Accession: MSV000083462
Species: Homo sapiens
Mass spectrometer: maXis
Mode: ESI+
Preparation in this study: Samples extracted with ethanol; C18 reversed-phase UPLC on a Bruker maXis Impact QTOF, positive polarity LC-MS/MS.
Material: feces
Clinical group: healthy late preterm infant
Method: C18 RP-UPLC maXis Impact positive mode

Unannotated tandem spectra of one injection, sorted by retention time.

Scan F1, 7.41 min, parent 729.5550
85.1025 <14> 89.0627 <57> 117.0944 <15> 127.1516 <11> 133.0893 <100> 134.0938 <10> 177.1168 <44> 183.2159 <16> 221.1431 <11> 271.2719 <8>

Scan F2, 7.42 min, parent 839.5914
89.0622 <1> 133.0892 <1> 177.1165 <1> 835.6392 <1> 836.6446 <1> 839.5929 <100>

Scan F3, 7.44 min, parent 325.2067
215.0273 <4> 269.1443 <12> 325.2075 <100>

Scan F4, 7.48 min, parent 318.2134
105.0363 <22> 149.0627 <30> 150.0675 <29> 161.0684 <19> 163.0323 <15> 207.0584 <23> 233.0759 <24> 251.0859 <35> 277.1028 <19> 318.2140 <100>

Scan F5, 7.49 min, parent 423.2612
134.9874 <11> 152.9986 <45> 162.9832 <35> 180.9941 <100> 181.9972 <4> 199.0050 <16> 237.0579 <4>

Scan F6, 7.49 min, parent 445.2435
179.0723 <4> 259.0405 <4> 315.1044 <4> 333.1154 <3> 389.1796 <6> 443.3457 <100> 445.2438 <14>

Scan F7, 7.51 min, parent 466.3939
71.0880 <19> 85.1038 <20> 89.0622 <100> 126.0244 <14> 133.0889 <85> 162.9837 <14> 177.1171 <22> 180.9939 <61> 199.0041 <17> 252.1729 <18>

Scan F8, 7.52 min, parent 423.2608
134.9870 <11> 152.9983 <47> 162.9829 <37> 180.9938 <100> 181.9972 <4> 199.0048 <15> 237.0577 <4>

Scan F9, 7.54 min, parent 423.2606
89.0617 <5> 134.9876 <11> 152.9981 <50> 162.9828 <34> 180.9938 <100> 181.9970 <4> 199.0047 <15> 237.0572 <4>

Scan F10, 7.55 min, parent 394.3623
71.0895 <16> 85.1042 <41> 89.0621 <88> 107.0743 <12> 133.0889 <71> 151.0997 <26> 157.1065 <11> 177.1144 <12> 195.1270 <100> 377.3431 <16>

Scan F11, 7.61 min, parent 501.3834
105.0373 <1> 117.0923 <1> 133.0865 <1> 319.1390 <1> 337.2134 <1> 443.3446 <4> 444.3504 <2> 498.3380 <1> 499.3683 <2> 501.3847 <100>

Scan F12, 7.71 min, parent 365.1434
243.1053 <5> 251.0808 <5> 317.1848 <12> 318.1846 <4> 319.1580 <4> 335.1942 <15> 365.1438 <100>
